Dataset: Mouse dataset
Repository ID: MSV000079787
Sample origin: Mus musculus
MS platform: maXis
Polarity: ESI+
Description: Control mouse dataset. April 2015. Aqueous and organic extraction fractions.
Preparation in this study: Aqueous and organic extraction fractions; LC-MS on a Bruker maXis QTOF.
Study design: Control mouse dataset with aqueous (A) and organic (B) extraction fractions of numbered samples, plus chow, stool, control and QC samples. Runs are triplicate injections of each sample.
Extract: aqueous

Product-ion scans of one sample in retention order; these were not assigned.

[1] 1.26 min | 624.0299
#m/z|INTENSITY
393.9705|42
455.9854|29
475.9924|37
477.9879|49
540.0055|129
558.0133|37
622.0278|1000
624.0302|28

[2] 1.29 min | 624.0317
#m/z|INTENSITY
393.9688|29
413.9748|23
455.9866|23
475.9918|32
477.9872|55
540.0042|132
541.0067|22
558.0154|47
622.0279|1000
624.0335|26

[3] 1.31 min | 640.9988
#m/z|INTENSITY
171.0391|543
272.9884|553
280.9006|524
303.9712|505
349.2303|515
353.0492|505
356.9602|583
359.1860|622
371.9137|524
375.9392|573
379.9902|602
404.4122|622
411.0187|515
444.2627|631
481.1231|573
495.7432|622
497.9790|534
501.8549|515
511.1803|622
540.0114|893
561.9951|553
562.0292|660
570.4417|612
602.0179|1000
626.7932|524
635.4985|573
638.2006|543
638.2408|524

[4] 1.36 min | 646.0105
#m/z|INTENSITY
129.1067|116
197.1236|105
212.9165|93
215.1293|93
341.9936|134
353.1728|98
370.4147|97
399.9622|114
400.1812|114
409.0685|116
413.1320|100
430.9697|132
431.2301|107
438.4346|116
452.8701|107
455.9499|104
468.0044|107
483.9433|114
487.0612|120
487.6895|98
491.4148|98
522.0324|112
525.2523|127
534.3959|107
540.8378|125
563.2398|100
586.0096|127
644.0048|1000

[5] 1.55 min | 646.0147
#m/z|INTENSITY
248.1492|113
310.9859|111
349.2643|113
368.9377|115
388.9306|107
427.9590|104
436.8566|107
449.8643|109
451.8416|125
454.0908|113
456.8516|113
464.1289|154
468.8401|148
468.9521|125
469.5514|115
479.3223|129
484.3330|117
507.8518|117
521.9415|111
526.3887|137
538.2444|115
539.9033|107
542.4173|107
548.9259|104
564.8043|123
589.7928|133
636.0911|117
644.0139|1000

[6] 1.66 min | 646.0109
#m/z|INTENSITY
78.9225|158
127.0838|104
200.0712|95
213.0854|99
256.9858|95
333.0755|104
347.9483|95
357.1671|99
374.4127|97
386.2151|151
391.8678|101
400.8341|124
416.0900|118
439.8982|133
443.1685|95
446.8336|111
474.7101|101
478.0113|102
482.0491|144
503.9168|140
505.5891|99
523.3608|115
545.0111|117
546.3221|109
557.1300|102
598.5294|95
643.2786|95
644.0085|1000

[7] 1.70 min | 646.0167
#m/z|INTENSITY
123.1216|147
127.0862|106
152.0526|122
169.1055|131
194.0008|126
204.0830|93
226.0805|102
226.1194|93
260.9574|149
307.0814|102
329.1934|113
354.4007|113
360.3942|92
396.4752|102
413.9454|93
423.5075|129
428.7704|95
443.0598|95
455.2238|118
456.8771|115
470.1898|90
476.2249|97
509.8181|97
510.7533|90
524.9923|90
555.2060|101
583.0215|120
644.0107|1000

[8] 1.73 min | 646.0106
#m/z|INTENSITY
129.0976|99
180.9043|98
185.0869|110
250.0966|129
273.0180|105
304.9436|105
307.1618|101
331.2258|101
400.2248|153
400.4040|103
414.9622|158
420.0822|123
434.4678|99
458.9850|125
460.9955|158
476.1726|109
478.8690|114
508.7759|123
519.5932|125
521.8049|107
522.8556|105
547.4439|109
576.7622|112
617.6940|112
624.9716|105
633.9243|123
643.4352|120
644.0092|1000

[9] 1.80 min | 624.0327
#m/z|INTENSITY
393.9687|35
413.9752|28
415.9699|20
455.9859|31
475.9932|29
477.9880|50
540.0027|138
541.0037|25
558.0162|52
622.0281|1000
624.0303|25

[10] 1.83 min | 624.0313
#m/z|INTENSITY
393.9702|29
413.9764|23
455.9871|26
475.9929|30
477.9879|50
540.0050|125
541.0078|20
558.0136|38
622.0281|1000
624.0289|25

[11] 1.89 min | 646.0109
#m/z|INTENSITY
138.0510|123
194.0007|140
276.9916|135
288.3612|144
295.2285|137
312.2118|128
324.0820|193
390.9268|181
395.4216|158
406.6847|119
408.0826|123
414.3259|140
417.2072|123
419.6865|130
425.8245|128
429.8712|142
441.8372|128
496.2440|128
515.5046|126
524.9965|142
526.5208|191
537.9071|158
574.8327|151
588.4737|144
600.9664|137
644.0026|1000
644.0737|233
646.0146|202

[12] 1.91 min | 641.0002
#m/z|INTENSITY
133.9845|293
182.0867|283
185.1016|283
212.9687|326
231.0299|326
271.9700|321
287.0211|337
288.9903|505
291.0102|293
336.9917|342
380.8443|326
393.9587|293
401.9467|342
403.0966|288
414.8285|342
424.8395|342
427.1316|299
456.7450|288
457.4003|326
457.8601|375
474.9834|299
484.1664|288
496.6876|348
524.6411|370
537.9966|424
540.0212|462
602.0245|1000
622.0132|315

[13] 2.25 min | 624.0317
#m/z|INTENSITY
393.9708|30
413.9765|21
455.9876|23
475.9926|35
477.9893|58
540.0059|122
541.0044|22
558.0164|56
622.0285|1000
624.0335|25

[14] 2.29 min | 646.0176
#m/z|INTENSITY
110.0711|113
136.0613|103
152.0526|108
158.0922|99
227.1171|106
255.0626|96
291.1224|106
307.9155|125
324.2220|103
366.4533|132
409.9747|120
420.3679|125
428.2101|99
440.9677|115
463.0876|98
482.2810|103
487.2281|173
495.9252|104
506.2878|130
513.0633|118
513.9247|111
523.7937|108
525.5990|106
535.1323|98
546.9460|96
611.6203|130
644.0048|1000
644.3301|294

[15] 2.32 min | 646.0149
#m/z|INTENSITY
129.0841|90
175.1237|93
195.0807|96
231.0874|89
249.0748|83
287.1353|90
294.1353|91
301.2087|81
310.8981|96
328.1434|87
340.1852|104
396.8517|91
400.2200|84
401.2329|91
410.3979|103
415.4734|91
428.8528|115
439.6647|90
466.1033|91
476.4898|84
483.8513|103
522.2689|99
523.7390|91
540.4398|97
643.2992|100
644.0115|1000
644.3359|115
646.0118|150

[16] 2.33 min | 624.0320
#m/z|INTENSITY
393.9702|27
455.9879|26
475.9927|33
477.9895|47
540.0051|126
558.0159|51
622.0281|1000
624.0352|25

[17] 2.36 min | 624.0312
#m/z|INTENSITY
393.9686|34
413.9775|24
415.9724|22
475.9926|29
477.9893|52
540.0046|125
558.0154|40
622.0284|1000
624.0294|33

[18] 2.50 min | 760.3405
#m/z|INTENSITY
129.1020|462
183.1493|241
185.0898|676
196.0606|128
211.1501|148
213.0858|852
214.0870|180
230.1478|201
231.1003|152
231.1511|136
243.1078|178
249.1075|191
326.1696|395
327.1259|120
327.1760|138
343.2000|231
359.1929|191
377.1998|231
454.2271|310
455.2341|127
478.2530|177
597.7593|130
607.2910|127
670.3177|126
686.8098|190
751.3412|137
752.3146|132
760.3359|1000

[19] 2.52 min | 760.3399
#m/z|INTENSITY
129.1010|456
148.0597|170
167.0820|207
183.1461|203
185.0912|675
196.0567|169
213.0870|1000
214.0916|176
216.0982|128
230.1493|525
231.0930|157
249.1069|246
326.1682|537
339.1926|143
343.1950|174
377.2040|468
442.1586|166
454.2262|333
455.2297|200
460.1654|170
478.2533|174
568.2677|131
589.2421|138
669.3100|172
686.8273|177
736.3257|140
751.8273|172
760.3364|649

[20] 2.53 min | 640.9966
#m/z|INTENSITY
112.0574|273
144.0808|207
195.0723|215
212.1360|207
223.1573|204
243.1210|218
248.0237|236
278.1190|240
301.1154|233
310.9507|218
315.1693|222
348.4238|215
352.9184|211
373.9662|204
387.6889|294
393.9666|215
435.2191|211
441.1736|211
445.9843|207
453.1665|247
456.1880|218
457.1322|273
478.4554|305
512.7296|258
530.5060|218
602.0209|1000
621.9970|222
633.2881|204

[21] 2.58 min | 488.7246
#m/z|INTENSITY
116.0678|157
120.0799|1000
136.0623|269
140.0752|176
141.1006|174
152.0542|191
173.0560|182
175.1140|271
177.1012|222
191.1170|254
202.0805|170
205.0968|157
219.1116|163
230.0568|142
231.0652|224
255.1454|905
256.1439|258
270.0827|169
276.1370|159
287.1526|150
288.0864|189
333.1446|144
343.2098|280
369.6948|151
370.8705|195
402.1701|172
458.2216|242
459.2323|153

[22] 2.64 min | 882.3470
#m/z|INTENSITY
195.0780|110
199.1032|116
207.1085|196
221.9698|107
227.0976|315
235.1038|136
256.0966|159
284.1213|135
359.1155|153
371.1589|213
379.1684|116
389.1504|104
399.1473|155
407.1584|187
456.1649|110
458.1920|168
476.1978|937
477.2028|232
504.1834|105
615.2343|300
622.0143|108
633.2516|121
634.2564|141
648.2376|113
690.2795|193
777.3048|168
879.0598|144
882.3545|1000

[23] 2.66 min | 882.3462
#m/z|INTENSITY
207.1117|279
227.1049|326
235.1053|122
284.1263|193
343.1686|188
353.1520|128
371.1606|243
372.1563|156
389.1642|128
407.1588|110
409.6925|110
456.1746|157
458.1884|200
476.1983|822
477.2022|167
486.1980|115
504.2017|201
556.2090|154
587.2449|142
622.0235|117
630.2430|144
633.2430|115
648.2520|246
690.2711|229
731.2812|129
777.3037|275
864.3696|117
882.3494|1000

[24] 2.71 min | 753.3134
#m/z|INTENSITY
130.0485|429
148.0606|478
153.0654|357
185.0903|383
188.1054|253
196.0583|366
213.0859|885
216.0987|753
231.0993|440
241.0802|291
242.1479|256
243.1064|251
249.1075|1000
259.0905|308
326.1660|350
339.2035|469
345.1384|267
346.1238|526
363.1481|251
447.1706|275
454.2212|465
549.7374|260
669.3179|504
680.2905|405
680.7737|372
744.3016|440
744.8125|793
745.2902|269

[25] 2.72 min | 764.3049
#m/z|INTENSITY
130.0457|249
148.0588|375
183.1482|338
185.0946|576
211.1443|306
213.0836|1000
231.0933|273
249.1073|458
300.1259|228
326.1680|496
339.2041|341
343.1885|257
368.2574|239
385.1271|330
446.1819|231
454.2256|485
486.1838|233
603.2227|306
640.2529|239
668.2505|292
677.9318|247
691.2681|252
739.9497|233
744.2798|346
746.7839|271
756.3136|223
760.8425|249
764.3062|834

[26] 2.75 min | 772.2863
#m/z|INTENSITY
102.0535|321
171.0720|234
183.1492|425
249.1045|303
482.6832|223
520.7101|217
543.1342|266
571.8975|223
582.2083|280
583.3148|263
589.1599|217
590.7164|407
592.2195|283
641.2211|269
657.7405|283
664.2387|257
693.2512|269
706.2632|324
706.7691|231
708.2831|364
714.7687|442
715.2820|535
715.7727|312
717.7827|367
763.2857|350
763.7742|301
769.3389|292
772.2931|1000

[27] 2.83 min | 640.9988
#m/z|INTENSITY
129.1014|438
147.0778|289
159.1131|661
173.0911|364
183.0808|285
189.0815|351
202.1063|310
205.1171|1000
240.0980|335
258.1039|512
283.1783|331
334.6904|298
359.9372|285
399.1925|364
407.1989|364
411.8910|285
424.4255|298
447.1116|293
456.7285|298
466.2322|306
498.2503|293
522.0142|293
529.7614|335
533.9037|298
541.2776|310
543.8273|335
602.0242|967
630.2868|347

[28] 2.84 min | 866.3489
#m/z|INTENSITY
116.0715|172
187.0688|163
199.1056|132
207.1105|424
227.1017|201
284.1216|189
314.1373|136
320.1204|137
327.1586|208
355.1574|345
399.1485|166
407.1505|269
442.1996|335
460.2002|1000
461.1982|377
499.2147|133
527.2102|365
528.1993|174
615.2533|154
633.2499|316
634.2631|139
672.2533|166
690.2719|260
743.3102|135
744.2951|160
761.3122|485
762.3114|324
866.3448|742

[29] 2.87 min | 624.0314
#m/z|INTENSITY
393.9712|25
413.9768|20
475.9943|25
477.9895|47
540.0040|111
541.0043|22
558.0157|50
622.0275|1000
624.0305|21

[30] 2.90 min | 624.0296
#m/z|INTENSITY
393.9702|31
455.9851|25
475.9920|25
477.9891|50
540.0046|130
558.0162|43
622.0287|1000
624.0321|22

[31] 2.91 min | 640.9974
#m/z|INTENSITY
111.0778|357
128.0956|329
129.0989|1000
131.1181|338
159.0797|362
183.1498|502
200.1010|362
203.1062|460
211.1459|455
223.1249|347
318.1159|352
337.1234|362
392.6801|324
397.9469|329
416.0457|380
455.9885|507
471.7275|371
497.5931|371
502.7028|371
505.6790|352
553.1587|399
556.2761|385
557.2056|418
560.3435|338
593.9957|343
602.0267|713
603.0168|362
622.0101|338

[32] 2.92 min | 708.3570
#m/z|INTENSITY
129.0637|193
129.1032|1000
140.0719|172
167.1199|171
183.1478|419
195.1098|157
211.1396|171
212.1002|241
213.0835|183
216.1349|319
217.0744|239
252.1405|237
258.1075|208
274.0990|168
313.1867|240
314.1331|197
386.1996|274
471.2346|160
480.7461|299
520.2770|172
526.2608|161
528.7693|274
529.2682|254
571.3096|314
576.7878|159
585.8091|197
622.0231|177
705.9661|177

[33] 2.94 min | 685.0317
#m/z|INTENSITY
129.1018|161
131.0007|152
185.0919|154
201.1171|104
205.1153|164
213.0821|170
258.1388|168
266.1553|146
291.1394|130
302.1380|130
353.1505|136
452.8660|126
467.7419|103
487.2106|143
503.2366|149
513.4737|104
513.7714|100
533.2390|125
540.0146|141
584.2704|101
596.1951|113
603.2573|109
622.0245|1000
623.0236|216
637.2111|107
656.2388|103
665.2431|103
669.3229|104

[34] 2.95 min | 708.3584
#m/z|INTENSITY
129.1019|1000
183.1470|367
185.0942|237
185.1276|167
187.0710|211
187.1422|182
195.1120|208
203.1027|181
211.1400|187
212.1032|159
212.1430|220
216.1336|166
217.0835|268
231.0980|224
240.0993|249
240.1333|156
258.1085|173
313.1868|344
342.1331|161
442.2292|258
471.2448|151
480.2418|210
520.2594|190
571.3103|195
585.3082|301
656.3666|177
705.9781|185
708.3550|273

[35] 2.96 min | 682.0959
#m/z|INTENSITY
54.0430|83
110.0692|178
129.1006|124
166.0808|93
173.0892|142
174.0403|90
183.1489|86
185.0908|110
201.0897|84
228.0930|85
231.1117|119
245.0925|125
256.1254|89
423.7452|85
477.9888|84
482.4516|88
498.5303|95
522.5010|94
532.4471|85
539.9959|153
591.5729|85
616.1125|89
622.0306|1000
623.0295|84
627.6017|86
632.5123|94
635.3084|98
677.2327|84

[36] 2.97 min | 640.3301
#m/z|INTENSITY
110.0738|148
119.0765|190
129.1020|1000
138.0558|173
173.0907|163
195.0724|266
201.0801|153
213.0870|179
240.1237|276
241.0896|177
263.1289|157
345.6693|146
395.0856|165
411.4025|169
421.6788|155
453.7982|146
455.0540|167
456.1925|161
457.0091|146
457.0771|175
458.2166|153
516.2012|165
534.2764|206
593.1908|157
602.0201|315
604.9448|179
613.7189|153
622.0184|204

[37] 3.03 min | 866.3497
#m/z|INTENSITY
199.1064|96
207.1131|104
227.1012|307
234.1097|55
235.1064|95
270.1070|61
284.1243|99
292.1289|58
353.1422|62
363.1509|83
371.1557|165
389.1508|65
399.1500|82
407.1541|234
442.1897|108
443.1986|58
456.1703|54
460.2031|1000
461.2062|278
504.2137|60
632.2516|80
633.2458|188
634.2486|61
690.2783|145
759.2947|69
777.3054|137
778.3022|130
866.3512|669

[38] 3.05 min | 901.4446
#m/z|INTENSITY
129.1059|417
183.1504|215
200.1023|194
203.1009|407
217.0819|203
230.1127|496
231.0967|355
240.1332|215
332.1516|291
359.1512|310
369.1791|298
456.2110|227
464.7200|293
498.2646|194
507.2671|360
589.2416|246
748.3387|217
814.3906|196
824.1195|242
831.3835|242
832.3808|246
857.3876|234
866.1010|312
866.7651|345
876.3750|194
895.4227|194
896.0827|213
901.4483|1000

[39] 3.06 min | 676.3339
#m/z|INTENSITY
106.0473|173
129.1016|543
140.0701|214
168.0650|173
183.1472|255
185.0903|205
187.0705|243
195.0750|227
203.1026|1000
216.1338|225
217.0815|219
230.1129|313
231.0961|787
240.1326|318
258.1082|242
313.1863|302
359.1555|208
368.1948|172
416.1940|274
442.2246|291
447.2051|185
464.7202|216
465.2197|205
507.2599|190
507.7651|175
514.2651|200
525.2612|238
601.2894|208

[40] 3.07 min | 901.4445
#m/z|INTENSITY
129.1015|151
186.0777|273
203.1027|521
204.1024|165
217.0767|185
230.1151|241
231.0984|219
240.1321|183
258.1456|166
313.1886|241
314.1853|184
325.1792|190
332.1399|157
341.1458|149
507.2646|159
507.7635|206
514.2567|214
792.4033|150
813.3789|242
814.4003|162
822.3767|148
830.9178|281
831.3818|332
832.3927|164
866.4177|217
883.9514|169
895.7670|214
901.4436|1000

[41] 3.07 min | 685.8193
#m/z|INTENSITY
106.0509|266
129.0999|588
140.0698|437
157.0939|246
168.0682|432
183.1470|385
185.0888|354
203.1019|469
208.1089|209
217.0816|365
230.1151|510
231.0981|432
240.1088|193
258.1013|215
342.1318|207
354.1658|197
407.1828|221
416.6920|371
455.7008|287
465.2180|258
564.2442|238
568.2623|272
586.2746|191
622.0262|1000
623.0251|201
634.3054|193
668.2816|211
672.7135|205

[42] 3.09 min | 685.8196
#m/z|INTENSITY
102.0541|321
129.1001|672
140.0757|317
183.1470|641
185.0924|415
203.1036|784
213.0841|376
231.0975|1000
254.1194|348
258.1080|331
314.1326|310
341.1472|296
360.1939|369
447.2012|453
448.2010|355
457.2386|317
460.2027|313
483.2235|313
507.2682|342
533.5726|296
542.8437|324
569.3017|296
588.2749|439
594.2283|359
601.2995|303
602.0190|328
622.0313|659
656.2745|338

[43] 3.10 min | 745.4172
#m/z|INTENSITY
129.1004|81
216.1108|36
225.1250|46
248.1162|42
253.1671|142
329.1742|40
382.2036|78
387.1856|40
392.0926|36
399.2385|39
453.2758|55
459.8255|36
481.2725|51
519.1761|39
563.9342|38
571.3264|44
599.3427|49
617.3596|67
619.3721|40
668.5233|42
701.3970|52
704.0837|40
705.9722|55
723.8925|37
728.3819|39
741.9906|37
743.3972|54
745.4183|1000

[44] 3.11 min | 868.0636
#m/z|INTENSITY
129.1019|352
171.0729|203
185.0920|721
186.0945|337
189.1228|180
213.0869|1000
231.0954|181
244.0930|173
259.0894|218
283.1758|412
284.1765|167
317.1819|207
326.1706|809
327.1704|167
436.2160|168
442.1573|241
454.2268|255
460.2014|497
527.2441|263
655.3077|217
726.3433|305
816.3456|174
829.0192|172
829.7195|180
843.4114|447
844.4152|332
866.3610|321
868.0652|552

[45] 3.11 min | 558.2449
#m/z|INTENSITY
102.0541|456
129.0659|538
130.0488|247
132.1017|686
147.0768|445
155.0814|492
167.0821|378
187.0705|290
195.0777|365
203.1404|359
213.0858|250
223.0693|368
227.0657|465
231.0983|260
240.0939|574
241.0842|327
256.1245|312
258.1082|275
280.0941|286
284.1255|1000
316.1093|277
355.1191|327
395.1531|277
413.1633|761
414.1708|264
528.1951|688
545.2229|318
546.2211|331

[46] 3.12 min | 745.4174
#m/z|INTENSITY
124.0575|75
211.0186|67
225.1236|92
253.1661|145
259.1024|93
309.1775|67
352.2420|79
354.1309|82
364.1481|71
382.2042|165
395.3663|69
399.2395|83
442.2435|68
453.2703|81
481.1571|70
486.1699|70
500.4332|78
538.2443|85
561.9368|119
564.2979|73
574.3559|73
599.3415|140
602.0382|67
622.0056|68
696.2686|77
699.3441|93
705.9661|68
745.4205|1000

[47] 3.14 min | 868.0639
#m/z|INTENSITY
129.1017|533
183.1461|227
185.0942|666
196.0574|149
213.0863|1000
242.1497|154
244.0913|207
283.1752|286
298.1759|158
326.1702|434
327.1703|171
339.2013|172
346.1285|146
373.1340|148
454.2329|197
460.1990|214
461.1974|167
527.2454|305
616.2888|162
644.7590|145
726.3437|167
727.3318|160
826.3859|146
843.4149|306
844.4299|323
862.3936|152
866.3707|218
868.0739|448

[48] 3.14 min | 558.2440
#m/z|INTENSITY
102.0516|305
129.0646|1000
129.1029|446
132.1008|636
133.0612|456
147.0776|410
169.0969|251
187.0687|438
195.0804|364
203.1353|685
209.0923|249
227.0629|259
241.0776|423
244.0933|395
258.1048|528
284.1249|662
298.1003|526
316.1095|451
341.1587|277
385.1759|410
395.1548|318
412.1739|341
413.1653|905
483.1880|482
528.1887|803
529.1930|461
545.2170|477
546.2264|315

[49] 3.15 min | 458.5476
#m/z|INTENSITY
103.0523|157
110.0704|428
120.0806|626
121.0831|168
132.0771|143
144.0797|250
147.1135|154
162.0903|199
172.0652|147
178.1301|168
199.1044|293
201.1199|204
207.1124|1000
208.1110|290
227.1025|430
239.1114|160
240.1309|194
251.1524|150
253.1174|170
258.1458|149
267.1047|301
274.1118|173
284.1254|190
285.1204|219
327.1254|140
377.1974|146
413.2098|246
414.2237|144

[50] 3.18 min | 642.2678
#m/z|INTENSITY
129.0653|380
136.0660|319
171.0731|319
199.1074|336
205.1183|664
210.0888|323
213.1751|341
240.0919|454
258.1051|354
264.3312|332
267.1018|480
298.1445|336
315.2154|319
385.0859|306
414.1926|393
425.4184|323
428.5192|363
428.8571|432
430.1893|358
438.3264|332
454.7060|314
525.2650|323
536.1089|375
539.2979|323
582.0154|363
601.7966|341
602.0151|1000
607.2772|384

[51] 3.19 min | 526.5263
#m/z|INTENSITY
129.1021|1000
136.0748|203
141.1383|177
143.0829|247
166.1244|217
171.0775|340
171.1132|538
179.1114|190
181.0607|336
183.1457|177
187.1418|249
188.1002|300
197.1258|405
198.0878|272
213.1164|186
225.1203|283
230.1442|205
240.0985|266
252.1351|196
283.1739|361
343.1576|194
352.1562|177
359.1908|259
361.1919|230
386.2193|203
436.2003|211
462.1801|173
466.2537|182
